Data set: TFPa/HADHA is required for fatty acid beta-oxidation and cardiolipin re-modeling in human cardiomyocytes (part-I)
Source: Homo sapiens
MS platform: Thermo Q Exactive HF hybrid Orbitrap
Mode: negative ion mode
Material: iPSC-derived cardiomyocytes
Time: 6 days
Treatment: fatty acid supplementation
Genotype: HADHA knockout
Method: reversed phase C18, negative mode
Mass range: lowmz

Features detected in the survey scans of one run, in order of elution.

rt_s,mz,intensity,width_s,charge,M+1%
723,587.5083,1.4e5,2,-,-
724,135.0347,1.5e5,4,-,-
725,1002.8100,1.6e5,5,1,35
725,297.2799,1.5e5,10,-,-
726,365.2673,2.7e5,30,-,-
726,1073.8463,2.5e5,13,-,-
726,933.7276,2.2e5,3,1,78
726,891.6798,2.1e5,6,-,-
726,578.4176,1.4e5,4,-,-
727,160.9785,1.9e5,17,-,-
727,212.0547,1.9e5,4,-,-
727,1013.8258,1.3e5,5,-,-
727,913.9702,1.2e5,6,1,82
727,1056.8746,2.7e5,8,-,-
727,216.9335,2.6e5,39,-,-
728,212.0189,7.2e5,18,-,-
728,465.3261,2.1e5,6,-,-
728,1117.8969,2.9e5,10,1,48
728,212.0932,2.6e5,12,-,-
728,159.0103,1.3e5,18,-,-
728,212.0998,1.2e5,7,-,-
729,257.2393,1.5e5,5,-,-
729,927.9861,1.5e5,5,-,-
729,1057.8772,1.5e5,7,-,-
729,391.4279,1.2e5,6,-,-
730,212.1290,6.7e5,8,1,8
730,1115.8941,5.8e5,8,1,78
730,1055.8725,2.4e5,8,-,-
730,373.1868,1.8e5,3,-,-
730,212.0555,2.0e5,4,-,-
730,615.5394,1.4e5,7,-,-
730,218.9307,1.3e5,4,-,-
730,212.0161,5.9e5,4,-,-
731,337.2363,2.0e5,13,-,-
731,956.0166,1.6e5,4,-,-
731,253.2171,1.4e5,9,-,-
731,297.1529,2.1e5,9,-,-
731,158.9844,1.8e5,3,-,-
731,312.1722,1.7e5,6,-,-
731,389.1819,1.5e5,3,-,-
731,377.2184,1.3e5,4,-,-
731,970.0326,1.2e5,5,1,81
732,213.1491,1.5e5,6,-,-
732,431.2286,1.2e5,3,-,-
734,211.2288,1.6e5,4,-,-
735,212.9255,1.8e5,5,-,-
735,143.1066,1.5e5,13,-,-
735,453.2343,1.8e5,2,-,-
735,998.0630,1.5e5,5,1,80
735,375.1659,1.3e5,6,-,-
736,212.1326,7.1e5,7,-,-
736,159.0122,1.2e5,10,-,-
736,212.0149,5.1e5,3,-,-
736,389.2910,2.1e5,30,-,-
736,287.1144,2.1e5,5,-,-
736,326.1876,2.0e5,5,-,-
736,352.2130,1.8e5,4,-,-
736,1012.0789,1.5e5,4,1,92
736,407.2832,1.3e5,4,-,-
736,201.0763,1.2e5,5,-,-
736,389.2184,1.2e5,6,-,-
736,212.0967,1.2e5,2,-,-
736,435.2235,1.6e5,5,-,-
736,359.1712,1.3e5,8,-,-
736,211.0971,1.3e5,3,-,-
737,289.1293,1.4e5,5,-,-
738,212.1000,1.2e5,12,-,-
738,115.0388,1.3e5,6,-,-
739,819.6406,1.2e5,10,-,-
739,303.1449,2.0e5,18,-,-
739,212.0557,1.9e5,7,-,-
739,173.0810,1.8e5,7,-,-
739,419.2288,1.7e5,9,-,-
739,389.1816,1.4e5,3,-,-
741,158.9664,1.4e5,10,-,-
741,113.9970,1.4e5,2,-,-
741,119.9458,7.7e5,20,-,-
741,241.2170,5.7e5,42,-,-
741,155.0703,5.5e5,37,-,-
741,223.9843,5.3e5,10,-,-
741,269.2486,5.0e5,40,-,-
741,317.1605,3.5e5,35,-,-
741,121.9428,3.3e5,13,-,-
741,130.9910,2.8e5,7,-,-
741,345.1555,1.9e5,4,-,-
741,1096.1716,1.9e5,2,1,66
741,1062.9459,1.7e5,2,-,-
741,453.2343,1.6e5,5,-,-
741,189.8606,1.6e5,3,-,-
741,1082.1569,1.5e5,5,1,32
741,157.9697,1.4e5,2,-,-
741,164.8383,1.3e5,2,-,-
741,111.0439,1.3e5,5,-,-
741,146.0237,1.2e5,4,-,-
742,290.9688,5.0e5,28,-,-
742,113.0596,4.0e5,37,-,-
742,361.1869,2.2e5,17,-,-
742,379.1974,2.2e5,33,-,-
742,123.0109,1.9e5,30,-,-
742,363.2026,1.7e5,18,-,-
